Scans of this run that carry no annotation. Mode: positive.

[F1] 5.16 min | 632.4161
153.053 5
171.069 5
205.121 8
220.127 5
248.129 51
249.133 7
251.124 7
266.139 54
267.142 8
280.171 8
284.155 23
293.176 65
294.174 11
305.171 7
319.190 25
357.259 5
379.205 5
391.267 6
417.309 11
460.270 23
477.318 34
478.322 15
479.329 5
490.333 5
491.336 22
520.277 7
521.311 6
561.403 7
563.359 28
564.362 8
569.390 7
570.378 16
572.396 9
629.412 9
630.401 10
632.417 100

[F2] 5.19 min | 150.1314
120.083 2
134.097 10
135.105 42
136.107 6
150.129 100

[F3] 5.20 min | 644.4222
216.140 7
234.152 8
244.134 8
260.131 3
262.149 12
278.141 4
280.156 30
281.149 3
298.170 6
302.138 8
305.174 5
331.193 4
360.146 3
362.162 9
391.210 4
414.264 34
415.265 5
472.267 14
474.282 54
475.285 10
477.318 29
478.317 12
526.384 24
527.387 6
532.287 6
533.312 3
534.302 24
535.302 5
584.393 18
585.392 7
586.408 100
587.409 27
588.413 4
641.454 5
642.429 13
644.414 47

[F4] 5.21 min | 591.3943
136.109 3
349.129 4
367.137 14
368.135 4
405.198 3
406.188 3
423.194 3
461.249 21
462.259 7
479.260 100
480.261 24
481.260 4
517.309 9
531.352 4
535.332 4
589.406 4

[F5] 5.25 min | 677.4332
158.966 4
171.069 6
249.109 5
251.107 4
279.085 11
319.077 3
375.145 4
393.151 8
394.156 6
432.186 4
436.273 3
464.263 4
477.313 15
478.314 9
480.331 3
505.272 32
506.277 8
507.291 3
547.282 7
560.381 4
561.339 5
562.339 11
563.323 6
565.306 9
566.311 8
573.394 4
580.531 4
616.401 6
617.399 62
618.401 26
619.404 8
638.587 4
644.141 5
674.460 22
675.452 18
677.428 100

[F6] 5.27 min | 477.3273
125.060 2
135.045 1
153.056 12
154.059 1
171.067 16
172.070 2
189.077 1
253.073 1
305.173 6
306.176 1
362.231 7
363.233 2
365.195 22
366.199 4
367.206 1
417.298 11
418.300 3
474.356 34
475.359 15
477.321 100

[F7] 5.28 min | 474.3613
153.056 2
171.067 3
250.106 1
305.168 1
360.216 2
361.208 1
362.230 19
363.236 3
365.193 4
417.296 2
472.340 3
474.356 100

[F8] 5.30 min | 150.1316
120.080 1
134.097 13
135.105 44
136.108 5
137.117 1
150.129 100

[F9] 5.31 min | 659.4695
150.128 3
201.130 7
218.162 3
219.143 7
228.143 16
246.152 35
247.143 9
256.137 14
265.148 3
274.145 38
275.148 8
292.157 64
293.161 12
310.166 20
314.138 19
315.145 3
353.208 6
374.158 23
375.164 7
403.205 3
426.262 43
427.266 8
434.181 5
465.334 4
486.282 70
487.287 18
488.293 3
538.388 22
539.386 6
546.303 40
547.307 12
548.316 3
577.454 5
598.407 100
599.414 35
600.416 11

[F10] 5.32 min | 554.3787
150.131 9
161.109 9
164.149 8
248.129 13
249.133 5
253.115 5
266.140 5
279.781 8
288.196 7
331.166 16
352.252 8
386.220 11
391.287 25
393.290 6
413.260 7
443.286 47
444.300 7
445.288 6
446.258 11
488.320 8
514.292 6
550.628 6
551.362 8
551.625 22
552.502 6
552.620 10
554.374 100

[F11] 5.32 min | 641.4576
171.061 4
207.133 2
244.176 3
266.141 2
271.182 5
289.190 3
293.169 7
305.177 5
317.188 14
318.190 4
335.194 7
336.195 3
365.196 7
388.248 6
393.268 2
413.188 2
417.297 12
460.259 5
469.315 2
471.329 2
477.317 100
478.319 36
479.328 6
500.373 2
512.373 2
529.329 3
572.390 24
573.388 6
574.392 4
581.433 5
641.456 14

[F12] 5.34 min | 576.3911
248.129 4
249.133 3
266.141 4
400.246 3
401.249 4
460.265 5
461.270 8
462.272 2
512.368 5
513.374 9
514.376 2
572.391 30
573.396 100
574.398 24

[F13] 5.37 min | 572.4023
174.127 3
175.114 5
177.089 3
202.122 24
203.116 3
220.133 14
230.118 7
247.104 4
248.128 57
249.132 9
266.139 40
267.144 5
288.121 19
289.121 4
304.044 3
317.172 10
318.175 4
330.130 3
331.227 4
348.140 23
359.234 3
391.276 3
400.243 71
401.247 20
460.263 100
461.273 27
462.275 8
512.367 85
513.371 26
514.375 6

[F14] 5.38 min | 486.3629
262.106 11
374.229 100
375.232 20
376.237 2

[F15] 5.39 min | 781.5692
254.100 2
278.109 3
282.170 2
296.117 2
301.141 8
302.157 2
391.282 25
392.289 3
393.305 3
412.230 5
413.262 41
414.268 13
415.276 2
440.312 3
445.328 9
446.327 7
451.246 3
487.361 2
503.252 2
507.330 2
524.351 2
718.488 6
719.494 7
738.520 2
777.567 84
778.014 2
778.565 100
779.570 38

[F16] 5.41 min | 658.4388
223.147 24
247.136 11
251.136 10
269.149 28
270.152 10
274.143 18
292.154 11
305.146 7
306.201 6
333.143 15
334.130 20
335.220 8
353.207 29
354.207 6
357.253 7
375.186 8
381.271 22
386.230 9
417.269 19
418.267 11
435.204 6
443.318 16
445.270 9
465.327 28
486.279 9
487.308 26
488.313 9
547.331 30
548.334 8
577.452 30
578.454 11
598.405 11
599.435 100
600.437 25
601.440 6
658.430 37

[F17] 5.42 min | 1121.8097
269.167 8
318.186 8
333.134 11
381.287 10
410.229 8
411.231 10
422.241 10
461.274 7
487.332 10
488.324 7
547.326 10
565.271 11
572.382 25
573.393 8
579.383 7
599.438 22
600.430 15
617.403 9
650.311 9
658.402 10
659.455 100
660.451 39
661.455 11
689.161 9
691.340 7
750.399 8
822.481 9
826.511 8
920.460 9
1048.548 8
1057.645 11
1061.549 8
1075.551 10
1117.646 10
1118.642 14
1119.602 90

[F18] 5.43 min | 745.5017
249.159 22
267.172 5
277.156 28
278.151 8
295.167 17
296.169 8
309.177 7
361.272 7
379.223 37
380.232 6
383.259 5
389.281 5
399.221 6
407.288 9
439.239 8
461.218 5
469.338 8
491.343 32
492.348 10
503.313 5
513.327 10
529.353 9
551.366 15
552.362 8
573.348 22
574.344 7
603.467 7
625.451 15
626.456 7
633.370 8
663.489 37
664.493 19
685.471 100
686.478 42
687.483 14
745.492 79

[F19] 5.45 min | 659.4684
223.145 18
251.141 5
269.154 27
270.156 5
306.204 5
307.201 6
313.187 4
331.198 5
333.143 7
334.131 6
335.202 12
353.207 24
354.212 5
357.250 9
360.250 4
375.190 5
381.274 17
382.279 4
386.229 5
417.274 8
418.268 3
443.324 17
463.278 3
465.330 27
466.332 8
487.311 22
488.319 5
493.396 5
547.333 10
548.333 6
577.453 30
578.455 9
599.439 80
600.442 30
601.440 5
659.459 100

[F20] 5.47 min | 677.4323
187.076 4
191.069 4
193.087 9
215.068 4
221.080 5
233.082 10
235.095 4
237.081 12
239.091 22
255.091 5
257.104 5
261.077 10
262.075 4
279.088 43
280.092 8
289.142 8
293.168 7
297.098 13
307.155 4
335.210 4
353.157 5
361.232 6
393.145 4
505.275 9
506.278 6
507.292 5
561.340 7
562.329 8
565.296 10
567.303 12
617.398 33
618.402 18
619.415 20
674.459 28
675.461 16
677.423 100

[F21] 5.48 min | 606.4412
150.126 3
190.131 2
217.127 2
234.149 2
235.130 2
258.151 7
260.157 3
276.160 38
277.159 6
304.152 20
305.163 4
322.164 100
323.169 15
324.163 2
336.182 3
337.183 2
388.278 4
389.285 4
417.282 2
434.286 20
435.289 7
494.307 3
546.404 9
547.414 3
602.464 6
603.452 3
604.454 4

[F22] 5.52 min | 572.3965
139.072 7
149.056 4
150.128 6
151.058 6
167.069 5
188.112 6
202.128 4
213.075 43
230.121 5
248.142 12
249.137 6
253.068 6
266.151 11
267.138 5
269.140 8
288.116 6
302.294 6
348.139 9
400.242 16
460.265 19
461.272 8
463.275 5
478.359 6
512.371 12
513.370 7
514.393 4
535.318 4
568.353 6
569.421 8
570.373 8
572.398 100

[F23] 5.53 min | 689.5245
177.092 6
187.078 4
205.087 32
223.099 10
233.083 14
251.093 97
252.096 13
261.115 4
269.102 27
307.153 7
308.152 7
325.166 30
326.173 4
347.145 8
404.204 5
407.168 15
408.170 3
459.269 9
463.223 4
464.225 5
516.333 7
519.292 56
520.297 13
571.395 6
574.332 6
575.347 12
576.350 23
577.353 9
579.311 30
580.323 7
628.456 8
629.454 4
631.415 100
632.423 35
686.461 19
687.458 14

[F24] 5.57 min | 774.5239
150.128 9
242.156 6
243.140 3
259.104 7
260.166 5
270.150 13
277.108 11
288.161 17
289.160 4
295.117 12
306.172 8
314.144 4
316.162 7
334.167 21
352.180 5
430.221 9
486.289 6
490.241 6
542.344 22
543.342 6
598.405 4
600.355 4
602.365 15
603.367 5
652.447 4
654.470 17
655.477 6
662.390 7
712.474 11
713.483 6
714.491 41
715.499 20
716.492 8
717.472 4
772.497 16
774.514 100

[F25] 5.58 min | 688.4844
187.075 3
205.087 6
233.084 5
244.135 5
251.094 23
262.145 5
269.104 11
280.154 3
290.140 4
305.173 3
308.151 10
309.154 3
325.166 3
404.206 9
433.253 3
459.267 5
460.268 2
464.224 3
514.315 5
516.329 24
517.332 8
519.294 8
571.394 4
572.394 3
574.332 4
576.349 13
577.356 4
579.315 4
626.440 3
628.454 34
629.458 13
630.458 3
631.418 18
632.424 5
686.458 15
688.477 100

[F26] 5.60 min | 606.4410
133.066 3
151.075 3
161.061 11
179.073 11
189.056 6
197.084 3
207.068 16
208.071 3
225.079 46
226.081 7
281.141 4
299.152 3
321.132 13
322.140 2
377.196 4
381.154 7
382.157 2
432.247 2
433.256 46
434.261 13
435.265 3
489.318 8
490.317 3
493.278 65
494.280 16
495.283 4
545.382 100
546.385 33
547.389 8
603.443 5
604.444 3

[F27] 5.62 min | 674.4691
150.126 7
164.086 2
179.072 3
197.084 4
225.077 13
279.099 2
281.138 3
285.171 2
293.181 3
304.208 2
321.125 3
326.159 3
334.128 2
335.215 4
361.238 4
421.259 8
422.243 2
433.258 9
434.262 6
472.371 3
489.319 4
493.276 16
494.265 9
545.378 23
546.377 7
547.378 3
561.356 2
602.436 5
603.445 5
605.401 100
606.403 40
607.407 14
608.412 4
640.457 2
671.494 3
672.460 5

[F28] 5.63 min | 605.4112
133.094 5
151.108 2
161.098 12
179.111 15
189.098 5
197.127 4
207.113 24
208.116 2
225.129 75
226.130 10
243.142 2
281.204 11
299.219 4
321.204 14
322.216 2
377.277 3
378.274 6
379.279 2
381.235 6
433.352 51
434.355 14
435.364 3
489.426 9
490.422 27
491.426 11
492.425 2
493.387 48
494.388 13
495.396 5
545.500 96
546.505 38
547.514 8
602.573 100
603.576 58

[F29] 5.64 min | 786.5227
254.211 28
255.205 7
272.227 16
273.221 7
282.214 23
283.214 6
300.227 52
301.226 13
305.217 5
310.212 5
317.242 5
318.240 25
319.243 7
328.231 20
329.235 6
346.243 89
347.246 15
364.258 18
442.316 20
443.320 7
498.393 6
502.353 15
554.468 41
555.469 15
614.502 39
615.512 17
666.619 26
667.622 12
668.629 6
670.580 7
674.537 17
675.546 9
705.699 6
726.651 100
727.666 53
728.670 16

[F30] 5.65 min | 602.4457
133.095 3
161.097 9
179.110 10
189.098 2
197.124 3
207.113 20
225.128 57
281.205 10
321.199 12
337.280 4
360.257 4
376.257 7
377.271 3
378.272 27
379.276 6
381.234 8
389.351 3
416.333 3
433.351 42
434.352 7
488.406 26
489.415 10
490.420 100
491.426 31
492.433 5
493.387 57
494.389 6
545.500 74
546.501 15
547.503 5
549.460 3
600.551 47

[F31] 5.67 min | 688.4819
150.166 19
205.131 20
233.135 22
242.174 17
251.147 47
262.204 39
264.222 17
306.205 17
307.221 18
308.218 48
325.236 17
347.219 16
402.275 38
404.300 19
408.294 15
431.340 19
459.365 16
464.320 16
514.428 63
515.436 32
516.439 32
519.428 27
520.484 47
521.479 37
574.465 39
575.473 20
576.472 30
577.460 20
579.449 14
626.580 89
627.580 40
628.593 81
629.599 37
631.560 62
632.568 24
686.612 100

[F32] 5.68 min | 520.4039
250.201 5
295.184 13
296.202 2
407.330 100
408.335 24
409.336 5

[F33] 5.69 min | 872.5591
258.226 13
263.185 10
280.234 21
281.216 12
298.245 10
299.241 11
303.234 12
304.239 17
308.233 22
321.252 37
326.249 46
327.241 17
335.266 9
344.258 33
345.264 14
354.254 28
372.264 59
390.277 24
408.296 18
437.360 12
507.427 14
572.498 11
580.492 11
619.559 25
631.538 15
640.517 11
641.546 20
700.570 12
701.580 24
752.683 17
753.695 20
761.643 15
791.745 19
812.713 45
813.733 100
814.736 38

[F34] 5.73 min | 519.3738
295.180 10
407.331 100
408.333 26
463.401 3
517.499 15

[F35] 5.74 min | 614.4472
372.261 3
390.275 31
391.278 6
446.347 3
502.422 100
503.426 30
504.430 4
558.496 3

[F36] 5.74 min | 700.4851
150.162 12
228.188 13
246.199 17
256.190 53
274.207 29
275.205 16
302.208 29
303.200 13
320.222 89
321.220 21
347.271 15
348.263 10
360.216 13
361.299 11
375.274 42
376.270 30
377.271 11
416.296 41
431.352 11
459.421 82
460.416 40
472.363 10
476.327 21
477.367 11
487.409 24
488.404 31
501.431 13
505.451 12
528.442 86
529.442 24
588.480 51
589.505 73
590.507 25
640.594 100
641.597 53
642.603 10

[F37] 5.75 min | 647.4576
293.128 2
311.140 5
405.277 7
423.289 28
424.290 8
425.291 3
517.423 16
518.424 4
535.438 100
536.443 33
537.444 8

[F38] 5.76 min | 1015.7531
150.157 10
407.327 28
408.338 11
412.311 7
419.262 12
423.362 13
460.331 9
478.319 7
519.476 100
520.482 25
521.488 11
588.395 8
589.483 7
605.555 8
669.466 7
677.477 8
679.552 8
722.629 7
724.649 8
730.544 14
733.563 6
782.667 8
833.739 7
834.765 14
844.676 14
845.694 7
894.810 8
930.795 9
952.831 11
953.829 7
954.817 9
955.837 7
956.870 10
957.829 7
1012.864 9
1013.858 16

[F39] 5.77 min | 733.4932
150.162 8
197.197 3
233.133 4
251.148 5
279.147 11
280.155 6
297.168 5
319.150 5
337.174 7
431.305 6
449.312 32
450.315 9
488.367 4
491.333 6
509.338 7
510.368 3
543.460 4
557.433 5
561.461 86
562.465 27
563.476 6
603.482 5
604.484 7
618.532 14
619.532 7
621.500 27
622.503 15
629.611 3
669.578 14
672.608 4
673.611 100
674.615 46
675.614 22
701.386 3
730.679 19
731.711 32

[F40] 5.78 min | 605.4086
150.163 33
152.159 8
207.111 9
225.123 42
281.199 12
321.208 24
322.241 14
337.265 8
376.327 22
432.403 21
433.350 68
434.368 19
469.430 20
474.416 16
489.432 8
490.419 15
491.426 9
493.386 57
494.397 29
497.375 12
535.522 12
545.495 72
546.503 35
547.512 9
563.491 26
565.459 22
601.531 8
602.568 100
603.577 41

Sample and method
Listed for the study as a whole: unidentified soil organisms, unidentified plant colonizing microorganisms
Instrument: micrOTOF-Q II
Preparation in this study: Swabs soaked in ethyl acetate used to sample plant surfaces and soil; extracts analysed by LC-MS on a micrOTOF-Q II.
Study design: A tomato plant grown in a garden was swabbed with ethyl acetate soaked swabs at stems, branches, leaves and surrounding soil.
Run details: extract: ethyl acetate; material: leaf swab
Project: Tomato Plant 3D Swabs with controls
